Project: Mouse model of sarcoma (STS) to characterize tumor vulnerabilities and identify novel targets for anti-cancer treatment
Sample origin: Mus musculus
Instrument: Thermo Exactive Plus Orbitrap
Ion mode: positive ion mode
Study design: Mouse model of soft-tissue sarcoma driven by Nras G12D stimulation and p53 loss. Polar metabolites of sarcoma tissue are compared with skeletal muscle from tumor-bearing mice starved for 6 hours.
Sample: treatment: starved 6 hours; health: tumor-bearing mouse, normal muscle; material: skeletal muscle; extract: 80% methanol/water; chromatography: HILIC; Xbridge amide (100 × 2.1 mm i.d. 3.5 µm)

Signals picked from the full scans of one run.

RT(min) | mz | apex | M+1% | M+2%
1.49 | 784.585 | 1.8e4 | 37 | -
1.51 | 520.356 | 7.0e4 | 33 | -
1.51 | 355.228 | 6.2e4 | 26 | -
1.51 | 503.330 | 4.2e4 | - | -
1.51 | 782.571 | 3.7e4 | - | -
1.51 | 786.602 | 3.2e4 | 40 | -
1.51 | 534.372 | 2.6e4 | - | -
1.54 | 215.979 | 1.5e5 | 7 | 9
1.54 | 585.272 | 4.7e4 | 40 | -
1.56 | 392.285 | 7.7e4 | - | -
1.56 | 364.252 | 4.2e4 | - | -
1.56 | 390.268 | 3.6e4 | - | -
1.56 | 388.252 | 3.3e4 | - | -
1.58 | 361.274 | 1.9e5 | 25 | -
1.58 | 836.545 | 1.8e5 | 51 | -
1.58 | 884.545 | 1.7e5 | 55 | -
1.58 | 387.290 | 9.4e4 | 27 | -
1.58 | 438.298 | 9.1e4 | - | -
1.58 | 860.545 | 8.5e4 | 55 | -
1.58 | 410.267 | 7.2e4 | - | -
1.58 | 819.519 | 4.3e4 | 50 | -
1.58 | 436.283 | 4.2e4 | - | -
1.58 | 864.576 | 3.7e4 | 48 | -
1.58 | 888.575 | 3.4e4 | 48 | -
1.58 | 867.519 | 3.1e4 | 49 | -
1.58 | 335.259 | 2.5e4 | - | -
1.58 | 393.240 | 2.4e4 | - | -
1.58 | 801.508 | 2.3e4 | - | -
1.58 | 359.258 | 2.3e4 | - | -
1.58 | 433.155 | 2.3e4 | - | -
1.58 | 843.517 | 2.2e4 | 64 | -
1.58 | 421.272 | 2.2e4 | - | -
1.58 | 841.500 | 1.8e4 | - | -
1.61 | 337.274 | 4.8e5 | 23 | -
1.61 | 838.559 | 9.7e4 | 50 | 28
1.61 | 788.545 | 6.6e4 | 46 | -
1.61 | 812.545 | 5.7e4 | 47 | -
1.61 | 413.267 | 2.8e4 | 44 | -
1.61 | 821.533 | 2.3e4 | 56 | -
1.61 | 771.518 | 2.2e4 | - | -
1.61 | 437.304 | 2.0e4 | - | -
1.63 | 466.176 | 2.1e5 | 20 | -
1.63 | 449.150 | 1.1e5 | 18 | -
1.63 | 336.091 | 7.8e4 | 17 | -
1.63 | 156.042 | 4.1e4 | - | -
1.63 | 372.294 | 3.6e4 | - | -
1.63 | 157.084 | 2.9e4 | - | -
1.63 | 186.996 | 2.6e4 | - | -
1.63 | 344.263 | 2.3e4 | - | -
1.66 | 451.165 | 1.0e5 | - | -
1.66 | 104.993 | 7.7e4 | - | -
1.66 | 121.966 | 5.1e4 | - | -
1.66 | 112.896 | 3.9e4 | - | -
1.66 | 136.941 | 3.5e4 | - | -
1.66 | 195.123 | 2.8e4 | - | -
1.66 | 151.097 | 2.2e4 | - | -
1.68 | 346.274 | 1.8e5 | 23 | -
1.68 | 144.982 | 1.5e5 | - | -
1.68 | 329.248 | 1.1e5 | - | -
1.68 | 344.316 | 8.9e4 | - | -
1.68 | 327.233 | 7.2e4 | - | -
1.68 | 146.981 | 6.4e4 | - | -
1.68 | 140.069 | 5.8e4 | - | -
1.68 | 491.797 | 3.5e4 | - | -
1.68 | 389.306 | 3.2e4 | - | -
1.68 | 111.067 | 3.0e4 | - | -
1.68 | 347.259 | 2.7e4 | - | -
1.68 | 123.965 | 2.3e4 | - | -
1.68 | 202.970 | 2.2e4 | - | -
1.68 | 380.117 | 2.1e4 | - | -
1.70 | 281.173 | 2.6e5 | - | -
1.70 | 281.248 | 1.9e5 | - | -
1.70 | 104.107 | 1.4e5 | - | -
1.70 | 271.227 | 1.3e5 | - | -
1.70 | 319.225 | 1.1e5 | - | -
1.70 | 297.243 | 1.0e5 | - | -
1.70 | 316.285 | 8.7e4 | - | -
1.70 | 317.209 | 8.3e4 | - | -
1.70 | 293.211 | 6.7e4 | - | -
1.70 | 303.232 | 6.6e4 | - | -
1.70 | 814.560 | 4.1e4 | - | -
1.70 | 305.248 | 3.9e4 | - | -
1.70 | 302.918 | 3.6e4 | - | -
1.70 | 272.222 | 3.5e4 | - | -
1.70 | 363.290 | 3.4e4 | - | -
1.72 | 339.290 | 4.7e5 | 22 | -
1.72 | 259.191 | 3.6e5 | - | -
1.72 | 129.055 | 1.9e5 | - | -
1.72 | 394.147 | 1.8e5 | - | -
1.72 | 101.060 | 1.7e5 | - | -
1.72 | 393.308 | 1.5e5 | - | -
1.72 | 557.288 | 1.4e5 | - | -
1.72 | 246.153 | 1.2e5 | - | -
1.72 | 446.218 | 1.1e5 | - | -
1.72 | 330.116 | 8.7e4 | - | -
1.72 | 423.325 | 8.5e4 | - | -
1.72 | 83.049 | 8.3e4 | - | -
1.72 | 422.179 | 7.7e4 | - | -
1.72 | 534.286 | 7.6e4 | - | -
1.72 | 376.280 | 6.7e4 | - | -
